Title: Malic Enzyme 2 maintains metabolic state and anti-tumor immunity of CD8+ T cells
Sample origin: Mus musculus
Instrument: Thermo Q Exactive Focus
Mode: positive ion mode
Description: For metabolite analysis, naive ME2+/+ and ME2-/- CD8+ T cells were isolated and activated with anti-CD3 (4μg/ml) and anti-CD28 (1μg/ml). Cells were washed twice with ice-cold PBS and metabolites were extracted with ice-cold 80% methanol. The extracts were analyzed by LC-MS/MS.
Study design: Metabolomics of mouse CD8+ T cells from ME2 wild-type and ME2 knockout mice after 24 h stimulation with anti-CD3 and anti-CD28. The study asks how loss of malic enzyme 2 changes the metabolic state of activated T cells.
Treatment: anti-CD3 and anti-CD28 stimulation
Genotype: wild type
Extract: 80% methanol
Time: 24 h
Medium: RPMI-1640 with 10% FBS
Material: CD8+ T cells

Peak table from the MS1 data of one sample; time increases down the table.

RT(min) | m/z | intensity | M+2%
3.10 | 180.175 | 3.2e5 | -
3.10 | 506.360 | 3.1e5 | -
3.10 | 528.308 | 2.9e5 | -
3.10 | 460.280 | 2.7e5 | -
3.10 | 723.541 | 2.1e5 | -
3.10 | 208.169 | 2.0e5 | -
3.10 | 356.067 | 1.9e5 | -
3.10 | 156.138 | 1.9e5 | -
3.12 | 548.371 | 2.2e6 | -
3.12 | 480.308 | 1.8e6 | -
3.12 | 502.292 | 1.1e6 | -
3.12 | 570.355 | 1.1e6 | -
3.12 | 568.340 | 8.5e5 | -
3.12 | 288.253 | 8.0e5 | -
3.12 | 480.345 | 6.4e5 | -
3.12 | 212.164 | 5.4e5 | -
3.12 | 230.175 | 2.8e5 | -
3.12 | 574.386 | 2.8e5 | -
3.12 | 663.454 | 2.7e5 | -
3.12 | 154.123 | 2.4e5 | -
3.12 | 468.345 | 2.3e5 | -
3.13 | 329.316 | 2.0e6 | -
3.13 | 510.355 | 1.9e6 | -
3.13 | 520.340 | 1.6e6 | -
3.13 | 80.049 | 1.6e6 | -
3.13 | 372.311 | 1.5e6 | -
3.13 | 398.326 | 1.5e6 | -
3.13 | 482.360 | 1.3e6 | -
3.13 | 508.376 | 9.5e5 | -
3.13 | 510.392 | 6.1e5 | -
3.13 | 268.263 | 6.0e5 | -
3.13 | 476.275 | 5.5e5 | -
3.13 | 160.076 | 5.3e5 | -
3.13 | 440.313 | 4.9e5 | -
3.13 | 324.147 | 4.6e5 | -
3.13 | 530.348 | 4.5e5 | -
3.13 | 313.274 | 4.3e5 | -
3.13 | 508.340 | 4.2e5 | -
3.13 | 386.326 | 4.2e5 | -
3.13 | 252.157 | 3.8e5 | -
3.13 | 402.349 | 3.8e5 | -
3.13 | 334.295 | 3.4e5 | -
3.13 | 566.322 | 2.8e5 | -
3.13 | 631.331 | 2.8e5 | -
3.13 | 478.293 | 2.6e5 | -
3.13 | 457.472 | 2.3e5 | -
3.13 | 300.217 | 1.9e5 | -
3.15 | 494.324 | 1.3e6 | -
3.15 | 343.295 | 8.2e5 | -
3.15 | 468.308 | 7.2e5 | -
3.15 | 347.254 | 5.4e5 | -
3.15 | 348.311 | 3.3e5 | -
3.15 | 331.259 | 2.4e5 | -
3.15 | 485.504 | 2.2e5 | -
3.15 | 368.425 | 2.1e5 | -
3.16 | 507.272 | 1.8e6 | -
3.16 | 326.378 | 7.1e5 | -
3.16 | 240.232 | 6.2e5 | -
3.16 | 490.459 | 4.8e5 | -
3.16 | 369.236 | 2.8e5 | -
3.16 | 386.124 | 2.8e5 | -
3.16 | 340.394 | 2.1e5 | -
3.18 | 453.167 | 2.0e6 | -
3.18 | 218.211 | 1.8e6 | -
3.18 | 301.285 | 1.4e6 | -
3.18 | 112.076 | 1.0e6 | -
3.18 | 360.324 | 5.6e5 | -
3.18 | 444.379 | 4.4e5 | -
3.18 | 461.273 | 4.3e5 | -
3.18 | 413.266 | 3.9e5 | -
3.18 | 360.362 | 3.2e5 | -
3.18 | 577.367 | 2.8e5 | -
3.18 | 408.308 | 2.7e5 | -
3.18 | 555.353 | 2.5e5 | -
3.18 | 197.128 | 2.3e5 | -
3.18 | 621.393 | 2.2e5 | -
3.18 | 573.390 | 2.1e5 | -
3.18 | 599.380 | 2.0e5 | -
3.18 | 572.021 | 1.7e5 | -
3.18 | 254.172 | 1.5e5 | -
3.18 | 435.316 | 1.4e5 | -
3.19 | 250.178 | 1.5e6 | -
3.19 | 312.362 | 6.5e5 | -
3.19 | 544.347 | 6.3e5 | -
3.19 | 212.237 | 5.7e5 | -
3.19 | 782.475 | 4.5e5 | -
3.19 | 503.311 | 4.4e5 | -
3.19 | 421.259 | 3.7e5 | -
3.19 | 445.288 | 3.5e5 | -
3.19 | 478.322 | 2.8e5 | -
3.19 | 298.347 | 2.7e5 | -
3.19 | 301.141 | 2.7e5 | -
3.19 | 172.097 | 2.6e5 | -
3.19 | 826.500 | 2.6e5 | -
3.19 | 511.328 | 2.4e5 | -
3.19 | 97.076 | 2.3e5 | -
3.19 | 509.312 | 2.3e5 | -
3.19 | 288.087 | 2.3e5 | -
3.19 | 533.340 | 2.1e5 | -
3.19 | 312.326 | 2.0e5 | -
3.19 | 321.131 | 1.7e5 | -
3.19 | 346.132 | 1.6e5 | -
3.19 | 392.313 | 1.6e5 | -
3.19 | 217.107 | 1.5e5 | -
3.19 | 285.290 | 1.5e5 | -
3.19 | 84.081 | 1.4e5 | -
3.19 | 828.516 | 1.1e5 | -
3.21 | 672.409 | 1.3e6 | -
3.21 | 694.422 | 1.2e6 | -
3.21 | 716.435 | 1.0e6 | -
3.21 | 738.449 | 9.9e5 | -
3.21 | 286.310 | 9.3e5 | -
3.21 | 284.331 | 6.9e5 | -
3.21 | 760.461 | 5.4e5 | -
3.21 | 272.295 | 5.3e5 | -
3.21 | 314.342 | 4.8e5 | -
3.21 | 399.246 | 4.2e5 | -
3.21 | 443.272 | 3.9e5 | -
3.21 | 192.944 | 3.5e5 | -
3.21 | 780.459 | 3.0e5 | -
3.21 | 740.465 | 3.0e5 | -
3.21 | 282.204 | 2.8e5 | -
3.21 | 527.661 | 2.8e5 | -
3.21 | 512.985 | 2.7e5 | -
3.21 | 804.989 | 2.7e5 | -
3.21 | 542.336 | 2.7e5 | -
3.21 | 465.286 | 2.6e5 | -
3.21 | 467.301 | 2.4e5 | -
3.21 | 557.012 | 2.1e5 | -
3.21 | 784.491 | 2.0e5 | -
3.21 | 342.337 | 1.6e5 | -
3.21 | 586.362 | 1.6e5 | -
3.21 | 386.399 | 1.6e5 | -
3.21 | 717.940 | 1.3e5 | -
3.21 | 652.874 | 1.2e5 | -
3.21 | 378.873 | 1.2e5 | -
3.22 | 281.295 | 1.4e6 | -
3.22 | 650.396 | 1.3e6 | -
3.22 | 628.885 | 9.2e5 | -
3.22 | 309.326 | 6.5e5 | -
3.22 | 430.404 | 4.3e5 | -
3.22 | 277.922 | 4.2e5 | -
3.22 | 281.048 | 3.5e5 | -
3.22 | 402.358 | 3.1e5 | -
3.22 | 607.373 | 2.4e5 | -
3.22 | 824.485 | 2.1e5 | -
3.22 | 401.262 | 2.1e5 | -
3.22 | 83.060 | 1.9e5 | -
3.22 | 236.162 | 1.6e5 | -
3.24 | 256.300 | 9.0e5 | -
3.24 | 584.858 | 5.7e5 | -
3.24 | 562.845 | 3.8e5 | -
3.24 | 362.899 | 3.3e5 | -
3.24 | 416.389 | 2.1e5 | -
3.24 | 293.896 | 1.8e5 | -
3.24 | 428.389 | 1.7e5 | -
3.24 | 307.111 | 1.6e5 | -
3.24 | 263.056 | 1.5e5 | -
3.25 | 107.967 | 1.2e6 | -
3.25 | 359.124 | 2.6e5 | -
3.25 | 286.249 | 2.4e5 | -
3.25 | 129.102 | 2.0e5 | -
3.25 | 464.047 | 1.6e5 | -
3.25 | 388.317 | 1.6e5 | -
3.27 | 379.249 | 2.8e5 | -
3.27 | 447.877 | 1.9e5 | -
3.27 | 199.169 | 1.2e5 | -
3.28 | 242.284 | 3.8e5 | -
3.28 | 432.420 | 3.3e5 | -
3.28 | 124.087 | 3.2e5 | -
3.28 | 426.358 | 3.2e5 | -
3.28 | 274.284 | 2.3e5 | -
3.28 | 377.233 | 2.1e5 | -
3.28 | 241.062 | 2.0e5 | -
3.28 | 194.115 | 1.6e5 | -
3.28 | 172.152 | 1.4e5 | -
3.28 | 483.327 | 1.3e5 | -
3.28 | 459.280 | 1.2e5 | -
3.30 | 564.359 | 1.1e6 | -
3.30 | 456.126 | 1.1e6 | -
3.30 | 608.386 | 1.1e6 | -
3.30 | 648.380 | 8.2e5 | -
3.30 | 297.026 | 8.0e5 | -
3.30 | 604.354 | 7.0e5 | -
3.30 | 692.407 | 6.8e5 | -
3.30 | 560.328 | 5.2e5 | -
3.30 | 736.433 | 5.1e5 | -
3.30 | 696.438 | 4.8e5 | -
3.30 | 554.106 | 4.4e5 | -
3.30 | 302.244 | 2.7e5 | -
3.30 | 270.315 | 2.4e5 | -
3.30 | 478.108 | 2.4e5 | -
3.30 | 371.227 | 2.2e5 | -
3.30 | 274.265 | 1.9e5 | -
3.30 | 125.071 | 1.8e5 | -
3.30 | 415.254 | 1.5e5 | -
3.30 | 418.404 | 1.5e5 | -
3.30 | 240.152 | 1.2e5 | -
3.30 | 446.399 | 1.1e5 | -
3.32 | 214.253 | 1.3e6 | -
